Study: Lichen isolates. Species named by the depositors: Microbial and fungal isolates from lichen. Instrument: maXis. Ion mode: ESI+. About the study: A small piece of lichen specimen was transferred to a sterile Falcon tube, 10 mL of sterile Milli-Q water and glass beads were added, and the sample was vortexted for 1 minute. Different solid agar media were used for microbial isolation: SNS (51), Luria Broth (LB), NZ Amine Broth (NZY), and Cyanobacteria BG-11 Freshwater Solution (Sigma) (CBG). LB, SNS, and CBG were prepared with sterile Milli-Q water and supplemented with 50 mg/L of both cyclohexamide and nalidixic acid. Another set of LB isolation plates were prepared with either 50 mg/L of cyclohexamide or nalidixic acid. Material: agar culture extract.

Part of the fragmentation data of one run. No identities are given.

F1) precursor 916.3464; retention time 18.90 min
> 914.6531, 92.86%
> 913.6046, 78.57%
> 912.6795, 69.05%
> 754.8582, 69.05%
> 753.5410, 86.90%
> 702.5619, 58.33%
> 659.3568, 53.57%
> 575.5110, 55.95%
> 501.3148, 54.76%
> 500.3798, 61.90%
> 466.3589, 57.14%
> 414.2946, 67.86%
> 413.2875, 100.00%
> 395.2805, 67.86%
> 354.9102, 67.86%
> 347.1645, 64.29%
> 251.1217, 59.52%
> 205.1952, 65.48%
> 173.0837, 60.71%
> 137.1335, 66.67%
> 135.0216, 53.57%
> 63.0287, 57.14%

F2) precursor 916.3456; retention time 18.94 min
> 913.6035, 48.73%
> 751.5408, 43.03%
> 714.6841, 28.48%
> 671.4217, 36.07%
> 533.4039, 34.18%
> 501.3125, 49.36%
> 500.3687, 41.12%
> 499.3989, 28.48%
> 496.5728, 29.74%
> 495.3853, 30.37%
> 475.3988, 29.74%
> 469.3021, 29.74%
> 413.2899, 100.00%
> 395.2870, 46.18%
> 339.2885, 27.85%
> 325.2708, 29.74%
> 310.1867, 32.26%
> 259.1197, 30.37%
> 255.1066, 27.85%
> 229.0099, 27.85%
> 217.0988, 31.01%
> 146.1152, 28.48%

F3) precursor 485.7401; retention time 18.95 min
> 483.3832, 18.74%
> 483.3047, 25.70%
> 483.2638, 29.17%
> 481.4651, 25.00%
> 443.3032, 33.34%
> 442.2992, 100.00%
> 441.2986, 72.21%
> 404.4586, 26.38%
> 393.0568, 26.38%
> 385.2506, 38.19%
> 365.2921, 26.38%
> 342.0528, 29.17%
> 311.2844, 30.55%
> 306.2851, 27.09%
> 273.1296, 30.55%
> 261.8651, 27.09%
> 241.2329, 29.17%
> 213.1101, 36.11%
> 173.0811, 34.02%
> 152.0715, 36.11%
> 129.9857, 24.30%

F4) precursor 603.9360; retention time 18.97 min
> 602.4009, 40.61%
> 601.8652, 22.84%
> 601.3794, 25.89%
> 596.6686, 24.37%
> 588.6141, 22.84%
> 583.4559, 26.90%
> 579.2777, 22.84%
> 544.6175, 23.35%
> 539.9891, 23.86%
> 466.3448, 25.89%
> 434.8943, 22.34%
> 414.7493, 25.38%
> 386.2188, 22.34%
> 375.2562, 25.38%
> 362.1534, 24.87%
> 360.8219, 23.86%
> 353.1424, 24.37%
> 347.1932, 22.34%
> 313.8127, 23.35%
> 233.1740, 24.87%
> 173.0779, 100.00%
> 117.0999, 23.86%

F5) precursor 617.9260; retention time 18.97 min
> 616.1561, 44.18%
> 615.5764, 61.61%
> 615.4750, 100.00%
> 615.4368, 45.33%
> 615.1453, 45.33%
> 614.4152, 66.25%
> 553.4655, 41.84%
> 541.4093, 44.18%
> 520.4648, 45.33%
> 499.3465, 43.03%
> 497.3967, 52.30%
> 491.3540, 60.46%
> 476.0704, 41.84%
> 419.3404, 44.18%
> 339.2853, 43.03%
> 256.9970, 41.84%
> 223.0929, 53.49%
> 217.1084, 96.48%
> 185.9661, 43.03%
> 173.1005, 53.49%
> 173.0789, 44.18%
> 153.1723, 40.69%

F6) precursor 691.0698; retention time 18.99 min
> 688.4930, 10.55%
> 686.6254, 5.92%
> 669.4574, 5.69%
> 659.3192, 5.80%
> 551.5011, 8.29%
> 550.5906, 5.92%
> 550.4950, 35.08%
> 550.1005, 6.16%
> 549.4880, 100.00%
> 548.4910, 5.92%
> 355.2766, 6.16%
> 287.1401, 5.80%
> 281.0539, 5.92%
> 280.2630, 9.48%
> 268.2703, 8.53%
> 241.2447, 5.92%
> 237.2228, 5.69%
> 233.2274, 5.92%
> 207.2115, 5.69%
> 175.1272, 6.04%
> 158.9606, 6.40%
> 137.1313, 9.00%

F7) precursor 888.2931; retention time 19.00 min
> 886.5342, 26.14%
> 885.6785, 31.37%
> 825.8661, 26.14%
> 734.9879, 26.14%
> 659.3551, 43.14%
> 632.3306, 52.95%
> 631.3328, 82.36%
> 617.3182, 28.10%
> 469.3272, 100.00%
> 469.2579, 52.29%
> 469.2061, 26.14%
> 465.3699, 28.10%
> 455.3186, 28.75%
> 443.3064, 27.45%
> 442.3042, 70.56%
> 441.3037, 60.80%
> 422.3033, 26.14%
> 405.2983, 30.07%
> 321.9996, 28.75%
> 293.2950, 33.32%
> 203.0712, 26.79%
> 193.0234, 26.79%

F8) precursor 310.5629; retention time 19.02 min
> 301.2258, 18.07%
> 297.1513, 18.87%
> 269.3045, 30.12%
> 268.2995, 100.00%
> 241.1400, 15.25%
> 240.2364, 17.67%
> 227.2218, 19.28%
> 226.2182, 34.52%
> 212.2018, 24.49%
> 200.1956, 18.46%
> 199.1964, 21.68%
> 198.1815, 17.67%
> 184.1692, 14.46%
> 163.1418, 14.85%
> 163.1088, 21.68%
> 150.0296, 18.87%
> 133.1071, 22.88%
> 126.9706, 18.87%
> 125.1389, 18.46%
> 97.1046, 17.67%

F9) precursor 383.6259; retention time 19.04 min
> 381.3284, 57.36%
> 380.4082, 67.21%
> 370.9875, 67.21%
> 369.2574, 65.54%
> 364.3535, 67.21%
> 355.2360, 81.94%
> 344.1350, 78.68%
> 326.9424, 60.62%
> 326.0436, 81.94%
> 323.0366, 86.82%
> 313.0244, 73.76%
> 284.3193, 62.29%
> 263.1578, 73.76%
> 258.2366, 68.84%
> 238.7980, 63.91%
> 227.7862, 88.53%
> 194.2032, 73.76%
> 172.1730, 65.54%
> 167.1612, 57.36%
> 143.0627, 100.00%
> 129.9880, 90.16%

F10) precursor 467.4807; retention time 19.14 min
> 464.3759, 56.31%
> 450.3906, 76.99%
> 449.3843, 100.00%
> 432.9734, 62.04%
> 432.0920, 54.01%
> 431.1207, 52.87%
> 416.0042, 60.90%
> 407.4018, 52.87%
> 397.0239, 49.43%
> 357.0768, 62.04%
> 334.3593, 74.70%
> 324.8958, 51.72%
> 324.8277, 50.57%
> 320.9916, 51.72%
> 294.2854, 60.90%
> 290.8823, 64.34%
> 239.1529, 76.99%
> 216.0453, 55.16%
> 213.1222, 57.46%
> 189.0153, 50.57%
> 188.0128, 49.43%
> 133.0915, 64.34%

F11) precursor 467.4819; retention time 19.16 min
> 465.3159, 100.00%
> 465.2364, 58.35%
> 465.1227, 60.71%
> 449.3878, 59.55%
> 444.8643, 52.40%
> 428.2952, 61.91%
> 427.2829, 60.71%
> 411.3543, 52.40%
> 405.3118, 79.78%
> 364.8630, 52.40%
> 321.3121, 46.44%
> 239.1027, 51.20%
> 227.0694, 58.35%
> 205.1982, 52.40%
> 186.0997, 47.64%
> 184.0049, 48.84%
> 177.1768, 48.84%
> 173.0723, 52.40%
> 157.0181, 51.20%
> 140.9811, 59.55%
> 136.0802, 59.55%
> 133.0891, 67.87%

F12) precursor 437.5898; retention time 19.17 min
> 435.1967, 47.82%
> 421.3598, 100.00%
> 396.4330, 46.72%
> 390.2146, 50.00%
> 389.8689, 59.77%
> 371.1556, 47.82%
> 366.2895, 43.47%
> 358.3672, 65.19%
> 357.3509, 77.14%
> 352.1722, 47.82%
> 340.2527, 55.42%
> 339.2946, 89.09%
> 311.7027, 43.47%
> 299.6850, 44.54%
> 266.2299, 45.65%
> 195.1180, 45.65%
> 194.9250, 42.37%
> 169.1919, 45.65%
> 164.1500, 51.07%
> 143.1009, 45.65%
> 113.0962, 47.82%
> 109.0475, 42.37%
